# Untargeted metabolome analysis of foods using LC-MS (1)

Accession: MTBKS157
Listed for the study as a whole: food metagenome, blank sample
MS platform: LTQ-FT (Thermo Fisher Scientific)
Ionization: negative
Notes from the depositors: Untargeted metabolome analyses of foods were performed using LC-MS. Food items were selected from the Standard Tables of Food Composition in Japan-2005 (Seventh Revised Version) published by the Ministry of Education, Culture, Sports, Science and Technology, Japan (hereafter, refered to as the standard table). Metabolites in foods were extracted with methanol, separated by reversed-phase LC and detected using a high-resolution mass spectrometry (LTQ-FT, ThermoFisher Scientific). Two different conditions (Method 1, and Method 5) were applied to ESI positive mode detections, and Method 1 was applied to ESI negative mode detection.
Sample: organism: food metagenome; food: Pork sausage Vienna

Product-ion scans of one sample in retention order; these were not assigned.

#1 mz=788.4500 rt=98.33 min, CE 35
**Strong (>10%)** 457.172 458.252 456.169 750.553 455.247 749.671 751.734 752.622
**Weak (<10%)** 441.371 619.332 770.327 454.378

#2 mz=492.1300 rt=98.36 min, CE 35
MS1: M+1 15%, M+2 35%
**Strong (>10%)** 456.221 454.235 455.237

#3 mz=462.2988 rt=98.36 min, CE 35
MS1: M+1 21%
**Strong (>10%)** 401.366 196.059 447.342 445.497
**Weak (<10%)** 139.945 426.129 418.358 419.401

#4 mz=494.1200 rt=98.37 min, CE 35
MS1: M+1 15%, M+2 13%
**Strong (>10%)** 456.271 436.471 458.301 457.230 455.490 475.364
**Weak (<10%)** 479.228 476.226 477.402

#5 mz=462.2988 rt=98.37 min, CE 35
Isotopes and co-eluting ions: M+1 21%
**Strong (>10%)** 403.320
**Weak (<10%)** 404.436 446.532 447.392 420.292

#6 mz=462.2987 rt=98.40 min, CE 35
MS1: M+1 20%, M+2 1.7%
**Strong (>10%)** 195.965 401.328 265.261 447.409 445.367
**Weak (<10%)** 139.940 443.359

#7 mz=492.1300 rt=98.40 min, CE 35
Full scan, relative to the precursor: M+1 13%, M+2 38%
**Strong (>10%)** 456.300 454.213 455.195

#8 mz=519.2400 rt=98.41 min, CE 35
**Strong (>10%)** 355.205 371.273 501.368 356.253
**Weak (<10%)** 341.367 475.503 502.499 369.249 265.118 503.510 476.403 245.197 465.428 504.401

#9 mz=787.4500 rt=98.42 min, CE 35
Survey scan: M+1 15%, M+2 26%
**Strong (>10%)** 456.216 457.261 455.341
**Weak (<10%)** 749.566 750.729 748.487 751.693 454.356

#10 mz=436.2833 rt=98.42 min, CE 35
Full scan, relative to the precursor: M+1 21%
**Strong (>10%)** 196.064 239.221
**Weak (<10%)** 393.246 197.038 140.007

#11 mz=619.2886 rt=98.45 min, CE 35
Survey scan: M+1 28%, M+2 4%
**Strong (>10%)** 303.267 439.248 315.156 241.047 304.295 259.286
**Weak (<10%)** 440.262 316.193 223.088 333.201

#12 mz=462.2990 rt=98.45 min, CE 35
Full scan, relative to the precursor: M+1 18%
**Strong (>10%)** 195.995 401.355 265.253 447.490 445.493
**Weak (<10%)** 446.881 139.989 419.430 209.011 442.976

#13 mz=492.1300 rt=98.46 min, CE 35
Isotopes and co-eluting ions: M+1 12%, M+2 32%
**Strong (>10%)** 456.241 454.147 455.292

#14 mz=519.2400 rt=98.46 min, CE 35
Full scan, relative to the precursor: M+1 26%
**Strong (>10%)** 355.267 371.277 501.397 356.381 475.402
**Weak (<10%)** 341.294 502.552 503.447 369.201 265.273 357.377 476.410 245.218

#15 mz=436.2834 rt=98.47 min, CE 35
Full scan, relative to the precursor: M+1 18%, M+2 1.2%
**Strong (>10%)** 195.962
**Weak (<10%)** 393.372 239.288 139.993 152.907 197.026 419.364 240.291

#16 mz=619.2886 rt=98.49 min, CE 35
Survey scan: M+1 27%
**Strong (>10%)** 303.270 439.279 315.099 241.090 304.365
**Weak (<10%)** 440.378 223.017 316.019 333.216

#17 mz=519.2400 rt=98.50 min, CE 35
**Strong (>10%)** 355.242 371.303 501.415 356.218 475.346 502.581
**Weak (<10%)** 341.314 503.445 265.120 369.332 450.551 357.323 245.211 233.173 476.379

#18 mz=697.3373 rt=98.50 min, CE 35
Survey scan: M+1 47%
**Strong (>10%)** 503.354

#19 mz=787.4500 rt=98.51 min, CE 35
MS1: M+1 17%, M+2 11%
**Strong (>10%)** 456.240 457.207 455.485 751.519
**Weak (<10%)** 454.222 749.752 750.519 440.115

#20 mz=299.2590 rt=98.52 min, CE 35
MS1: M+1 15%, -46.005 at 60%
**Strong (>10%)** 281.288 253.256 255.275 263.321 283.102
**Weak (<10%)** 254.194 185.161 280.145 263.952 225.235 237.057 171.051

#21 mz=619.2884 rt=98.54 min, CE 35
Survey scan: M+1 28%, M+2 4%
**Strong (>10%)** 303.306 439.273 315.103 241.106 304.357 440.319
**Weak (<10%)** 259.287 316.182 223.060

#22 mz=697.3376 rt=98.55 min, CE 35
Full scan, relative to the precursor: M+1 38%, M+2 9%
**Strong (>10%)** 503.447

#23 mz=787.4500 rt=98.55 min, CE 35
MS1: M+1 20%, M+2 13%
**Strong (>10%)** 456.252 457.160 455.245
**Weak (<10%)** 454.149 751.547 750.610 748.438 749.787 441.350

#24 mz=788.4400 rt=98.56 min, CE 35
**Strong (>10%)** 456.226 458.184 457.196 751.544 750.493 455.545
**Weak (<10%)** 752.556 749.540 454.292 440.957

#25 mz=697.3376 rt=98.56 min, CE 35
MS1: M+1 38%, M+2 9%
**Strong (>10%)** 504.359 503.350

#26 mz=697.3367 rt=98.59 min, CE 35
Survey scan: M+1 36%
**Strong (>10%)** 503.328

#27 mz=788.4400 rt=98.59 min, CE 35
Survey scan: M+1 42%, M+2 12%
**Strong (>10%)** 458.251 456.254 457.231 750.487 455.443 749.523 751.386
**Weak (<10%)** 742.453 752.479 442.094 454.359 431.374 443.250

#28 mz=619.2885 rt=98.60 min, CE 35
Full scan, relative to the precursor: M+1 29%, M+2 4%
**Strong (>10%)** 304.270 440.294 303.351 315.152 241.081 316.128 439.264 305.304 441.209 259.273 260.308 241.997
**Weak (<10%)** 222.952 317.052

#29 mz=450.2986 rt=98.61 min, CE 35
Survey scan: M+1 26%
**Strong (>10%)** 196.061 389.361 253.261
**Weak (<10%)** 405.462 140.013 414.403 431.318 432.374 433.402 406.255 391.459 367.294

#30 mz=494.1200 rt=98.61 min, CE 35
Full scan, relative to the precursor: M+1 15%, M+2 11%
**Strong (>10%)** 436.377 456.220 458.230 457.203 455.267 475.333
**Weak (<10%)** 478.809 477.337 449.424 180.139 476.496

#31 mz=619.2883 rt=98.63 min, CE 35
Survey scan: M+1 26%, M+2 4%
**Strong (>10%)** 304.274 303.252 440.238 315.072 240.977 316.086 439.251 241.945 260.254
**Weak (<10%)** 441.385 305.378 317.063 259.258 222.948 602.959 458.194 242.982

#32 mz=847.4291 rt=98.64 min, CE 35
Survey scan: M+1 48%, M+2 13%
**Strong (>10%)** 599.267 555.366 829.449 712.435
**Weak (<10%)** 803.604

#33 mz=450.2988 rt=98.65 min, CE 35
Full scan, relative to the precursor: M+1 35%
**Strong (>10%)** 196.076 389.375
**Weak (<10%)** 432.284 391.278 414.421

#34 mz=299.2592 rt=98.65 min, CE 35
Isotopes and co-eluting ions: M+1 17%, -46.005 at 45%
**Strong (>10%)** 282.932 255.200 263.179 254.240 283.894 225.261 240.956 239.199
**Weak (<10%)** 185.236 126.997 214.876 265.019 186.039 219.263 271.002 227.261 287.972 267.313 184.193 182.127 230.892

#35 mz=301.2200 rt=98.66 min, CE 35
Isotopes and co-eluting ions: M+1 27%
**Strong (>10%)** 257.251 283.220
**Weak (<10%)** 203.235 285.139

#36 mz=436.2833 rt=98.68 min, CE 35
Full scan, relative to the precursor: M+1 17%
**Strong (>10%)** 196.077 239.254
**Weak (<10%)** 393.319 139.914 152.893

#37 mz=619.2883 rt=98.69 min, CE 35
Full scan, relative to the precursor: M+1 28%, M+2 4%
**Strong (>10%)** 304.290 440.299 303.298 315.108 241.064 439.268 316.135 242.028
**Weak (<10%)** 317.161 441.309 223.029 602.282 575.169 523.417 243.060

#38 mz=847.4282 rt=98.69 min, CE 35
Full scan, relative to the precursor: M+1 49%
**Strong (>10%)** 599.355 555.425 829.545
**Weak (<10%)** 712.518 803.360 785.472 786.506

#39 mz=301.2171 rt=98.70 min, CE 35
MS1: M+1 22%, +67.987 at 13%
**Strong (>10%)** 257.281
**Weak (<10%)** 283.108 203.177

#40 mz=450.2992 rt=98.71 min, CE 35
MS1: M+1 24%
**Strong (>10%)** 195.967 389.317 431.468 140.032 432.529
**Weak (<10%)** 433.371 430.667 405.366 407.374 390.180 412.344 152.950 391.707
